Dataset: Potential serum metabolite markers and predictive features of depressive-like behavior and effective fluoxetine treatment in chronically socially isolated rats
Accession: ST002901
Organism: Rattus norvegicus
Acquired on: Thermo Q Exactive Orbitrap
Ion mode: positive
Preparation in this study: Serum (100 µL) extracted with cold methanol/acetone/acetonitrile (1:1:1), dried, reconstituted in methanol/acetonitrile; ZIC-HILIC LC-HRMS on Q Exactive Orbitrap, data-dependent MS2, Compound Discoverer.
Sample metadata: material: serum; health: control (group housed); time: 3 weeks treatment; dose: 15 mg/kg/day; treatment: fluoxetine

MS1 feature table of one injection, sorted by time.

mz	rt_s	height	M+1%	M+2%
157.061	390	1.5e5	-	-
76.039	390	5.3e4	-	-
300.216	390	3.6e4	-	-
147.983	390	3.6e4	-	-
146.081	390	2.9e4	-	-
238.063	394	1.1e6	14	31
436.159	394	8.6e5	19	-
193.041	394	3.0e5	-	-
358.185	394	2.0e5	-	-
188.070	394	1.3e5	-	-
111.055	394	1.0e5	-	-
195.038	394	1.0e5	-	-
175.086	394	8.9e4	-	-
172.133	394	7.5e4	-	-
288.216	397	1.4e6	17	-
86.096	397	1.4e6	-	-
242.174	397	1.2e6	-	-
177.046	397	1.1e6	16	35
142.122	397	1.0e6	-	-
312.110	397	1.0e6	12	-
128.107	397	8.0e5	-	-
205.041	397	7.9e5	21	31
74.096	397	7.4e5	-	-
167.069	397	6.1e5	-	-
223.052	397	5.3e5	-	-
351.016	397	4.7e5	16	-
148.042	397	4.5e5	-	-
149.046	397	4.2e5	-	-
220.081	397	3.3e5	-	-
115.054	397	2.8e5	-	-
289.154	397	2.6e5	-	-
163.031	397	2.5e5	-	-
128.070	397	2.5e5	-	-
182.081	397	2.4e5	-	-
270.088	397	2.1e5	-	-
141.070	397	1.9e5	-	-
430.973	397	1.9e5	-	-
271.059	397	1.9e5	-	-
225.049	397	1.7e5	-	-
140.070	397	1.5e5	-	-
122.027	397	1.5e5	-	-
170.117	397	1.4e5	-	-
172.096	397	1.4e5	-	-
179.025	397	1.1e5	-	-
152.026	397	1.0e5	-	-
192.086	397	9.9e4	-	-
259.096	397	9.2e4	-	-
109.076	397	9.1e4	-	-
126.018	397	8.2e4	-	-
97.076	397	8.1e4	-	-
188.091	397	8.0e4	-	-
208.060	397	7.9e4	-	-
328.320	397	6.9e4	-	-
141.102	397	6.7e4	-	-
120.065	397	6.5e4	-	-
257.113	397	6.4e4	-	-
251.048	397	5.9e4	-	-
254.174	397	5.5e4	-	-
165.028	397	5.4e4	-	-
85.039	397	4.8e4	-	-
61.041	397	4.7e4	-	-
137.987	397	4.6e4	-	-
179.118	397	4.5e4	-	-
126.066	397	4.2e4	-	-
237.086	397	4.0e4	-	-
157.006	397	3.8e4	-	-
169.069	397	3.8e4	-	-
414.130	397	3.7e4	-	-
168.123	397	3.4e4	-	-
224.128	397	3.1e4	-	-
128.951	397	3.1e4	-	-
251.185	397	3.0e4	-	-
120.081	400	1.6e6	9	-
224.095	400	1.2e6	-	-
116.070	400	9.7e5	5	21
84.057	400	9.0e5	-	-
166.053	400	9.0e5	-	-
303.070	400	8.2e5	10	-
213.123	400	7.0e5	11	-
200.164	400	6.0e5	11	-
151.031	400	5.1e5	-	-
139.119	400	4.4e5	-	-
138.995	400	4.4e5	-	-
127.039	400	4.2e5	-	-
64.016	400	3.7e5	-	-
188.128	400	3.6e5	-	-
105.042	400	3.2e5	-	-
222.068	400	3.1e5	-	-
456.331	400	3.0e5	-	-
142.078	400	2.8e5	-	-
130.122	400	2.7e5	-	-
213.983	400	2.3e5	-	-
325.052	400	2.2e5	-	-
176.113	400	1.8e5	-	-
172.956	400	1.8e5	-	-
153.028	400	1.6e5	-	-
129.104	400	1.5e5	-	-
181.988	400	1.4e5	-	-
180.022	400	1.3e5	-	-
435.205	400	1.3e5	-	-
